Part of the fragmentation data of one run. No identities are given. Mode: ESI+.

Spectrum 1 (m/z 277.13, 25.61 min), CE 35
"mz","Abundance"
"97.8943","29"
"109.9524","158"
"114.8959","306"
"115.8933","100"
"137.9401","41"
"156.1671","93"
"192.0694","47"
"199.0313","65"
"199.9132","39"
"210.1167","42"
"215.2192","54"
"231.0623","850"
"235.0542","184"
"259.0775","999"

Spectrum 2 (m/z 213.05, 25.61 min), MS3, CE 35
"mz","Abundance"
"69.8931","250"
"115.9995","999"

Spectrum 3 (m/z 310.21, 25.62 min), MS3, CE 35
"mz","Abundance"
"115.9276","45"
"125.9199","70"
"167.0295","29"
"194.9733","478"
"213.1254","999"

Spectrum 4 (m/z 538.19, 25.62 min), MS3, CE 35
"mz","Abundance"
"210.0973","40"
"226.0773","53"
"229.9110","81"
"238.2230","290"
"256.1687","471"
"265.0795","158"
"271.5995","31"
"273.9265","599"
"397.3611","21"
"440.2206","74"
"472.2511","999"
"494.1636","79"
"502.2211","256"
"520.2197","497"

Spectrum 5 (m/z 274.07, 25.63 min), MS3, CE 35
"mz","Abundance"
"130.0001","70"
"196.0432","124"
"226.1292","273"
"238.0629","999"
"256.0529","788"

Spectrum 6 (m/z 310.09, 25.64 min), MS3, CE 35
"mz","Abundance"
"119.9497","37"
"166.1217","118"
"178.0581","40"
"264.0686","171"
"282.1421","199"
"292.1267","999"

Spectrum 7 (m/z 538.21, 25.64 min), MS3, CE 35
"mz","Abundance"
"171.1266","383"
"237.9677","479"
"256.1083","999"
"264.9963","516"
"274.2682","767"
"332.3581","90"
"339.3624","411"
"405.3916","322"
"472.2857","512"
"481.3660","115"
"497.7420","419"
"502.2111","765"

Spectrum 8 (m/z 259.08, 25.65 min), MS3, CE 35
"mz","Abundance"
"137.9231","27"
"184.0669","28"
"192.0066","109"
"213.0810","34"
"214.0742","27"
"215.1740","596"
"229.1117","34"
"231.1362","999"
"241.3374","50"

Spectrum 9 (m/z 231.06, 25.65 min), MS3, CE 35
"mz","Abundance"
"148.8906","143"
"158.7239","38"
"160.1115","712"
"186.0499","72"
"204.3446","76"
"213.1835","960"
"214.0352","999"
"218.1693","25"

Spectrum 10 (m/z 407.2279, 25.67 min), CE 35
"mz","Abundance"
"195.0847","48"
"213.1033","999"
"278.1117","24"
"310.2780","698"

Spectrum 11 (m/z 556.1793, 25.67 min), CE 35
"mz","Abundance"
"226.1072","34"
"238.0085","110"
"256.0646","63"
"265.1401","187"
"274.0866","580"
"472.2150","242"
"502.3408","74"
"520.3208","105"
"538.1481","999"
"544.7571","24"

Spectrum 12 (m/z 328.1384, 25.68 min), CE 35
"mz","Abundance"
"310.1351","999"

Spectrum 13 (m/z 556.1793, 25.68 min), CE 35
"mz","Abundance"
"238.0830","203"
"239.0515","75"
"256.0767","113"
"257.0253","64"
"265.1469","364"
"266.1736","81"
"274.0811","671"
"275.1210","364"
"472.2549","97"
"473.2434","152"
"503.2639","95"
"520.2568","147"
"538.1274","880"
"539.2883","999"

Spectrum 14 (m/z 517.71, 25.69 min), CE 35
"mz","Abundance"
"291.1298","159"
"309.7715","95"
"331.0640","110"
"370.4286","107"
"377.2569","113"
"382.0018","172"
"387.2813","209"
"389.3793","423"
"419.1615","143"
"459.2948","199"
"481.0914","526"
"499.9346","429"
"508.8555","999"
"509.5421","148"

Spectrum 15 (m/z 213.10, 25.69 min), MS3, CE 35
"mz","Abundance"
"70.0052","197"
"115.9369","999"

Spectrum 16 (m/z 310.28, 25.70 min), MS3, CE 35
"mz","Abundance"
"115.9928","38"
"125.8980","166"
"194.8822","489"
"213.0619","999"

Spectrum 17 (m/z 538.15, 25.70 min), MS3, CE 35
"mz","Abundance"
"143.5601","57"
"238.1779","372"
"247.1432","92"
"248.1002","38"
"256.0926","403"
"265.0430","274"
"274.1328","506"
"394.1896","31"
"472.1821","999"
"502.2523","418"
"520.2148","127"

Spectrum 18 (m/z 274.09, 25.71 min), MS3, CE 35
"mz","Abundance"
"130.0140","43"
"169.7621","23"
"225.9066","271"
"238.1293","989"
"256.0986","999"

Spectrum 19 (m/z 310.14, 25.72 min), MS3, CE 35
"mz","Abundance"
"120.0754","34"
"152.7516","23"
"166.0059","230"
"177.9881","65"
"244.0791","39"
"246.2911","31"
"264.0413","190"
"282.0204","156"
"292.1824","999"
"302.3872","57"

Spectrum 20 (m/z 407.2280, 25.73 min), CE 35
"mz","Abundance"
"194.9517","82"
"213.0649","999"
"277.1258","23"
"278.1279","37"
"310.1987","786"

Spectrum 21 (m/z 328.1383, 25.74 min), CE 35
"mz","Abundance"
"310.2320","999"

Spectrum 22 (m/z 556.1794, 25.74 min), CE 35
"mz","Abundance"
"238.1444","87"
"255.9945","98"
"257.0052","57"
"265.1205","240"
"266.1663","69"
"274.0477","533"
"275.1381","205"
"472.1819","99"
"473.1554","257"
"502.2451","49"
"503.1942","65"
"520.1811","62"
"538.1813","999"
"539.2773","485"

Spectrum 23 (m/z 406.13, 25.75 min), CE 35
"mz","Abundance"
"174.0207","26"
"177.0159","106"
"179.0898","49"
"259.0035","33"
"259.9865","25"
"277.0577","999"
"306.0218","20"
"313.2544","51"
"331.1069","149"
"343.1227","41"
"388.2012","92"
"389.1397","25"
"397.3052","22"

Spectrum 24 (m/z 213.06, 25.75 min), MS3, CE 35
"mz","Abundance"
"69.9009","230"
"115.8813","999"

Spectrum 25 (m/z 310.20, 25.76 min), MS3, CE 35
"mz","Abundance"
"115.8474","35"
"125.8087","57"
"167.1658","32"
"195.0567","335"
"213.1367","999"

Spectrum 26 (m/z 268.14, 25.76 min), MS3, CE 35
"mz","Abundance"
"212.0415","999"
"252.1741","80"

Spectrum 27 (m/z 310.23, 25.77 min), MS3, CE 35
"mz","Abundance"
"120.0240","37"
"166.0757","178"
"178.0677","51"
"264.2458","173"
"282.1358","134"
"292.1934","999"

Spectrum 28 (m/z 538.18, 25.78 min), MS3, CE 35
"mz","Abundance"
"208.3363","30"
"210.0060","53"
"226.0564","172"
"238.0829","397"
"246.9015","51"
"248.2091","270"
"256.1984","251"
"265.0012","503"
"274.0153","999"
"394.0518","29"
"472.1900","838"
"502.3378","560"
"519.0964","120"
"520.3576","164"

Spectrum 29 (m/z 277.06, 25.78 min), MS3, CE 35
"mz","Abundance"
"162.1167","71"
"173.9237","999"
"177.1673","628"
"179.0099","247"
"241.9367","847"
"258.8020","563"
"259.9886","232"

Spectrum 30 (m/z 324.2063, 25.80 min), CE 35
"mz","Abundance"
"212.0982","39"
"268.2204","999"
"306.2901","26"

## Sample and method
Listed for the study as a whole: food metagenome, blank sample
Acquired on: LTQ-FT (Thermo Fisher Scientific)
Run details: organism: food metagenome; food: Pork sausage Vienna
Project: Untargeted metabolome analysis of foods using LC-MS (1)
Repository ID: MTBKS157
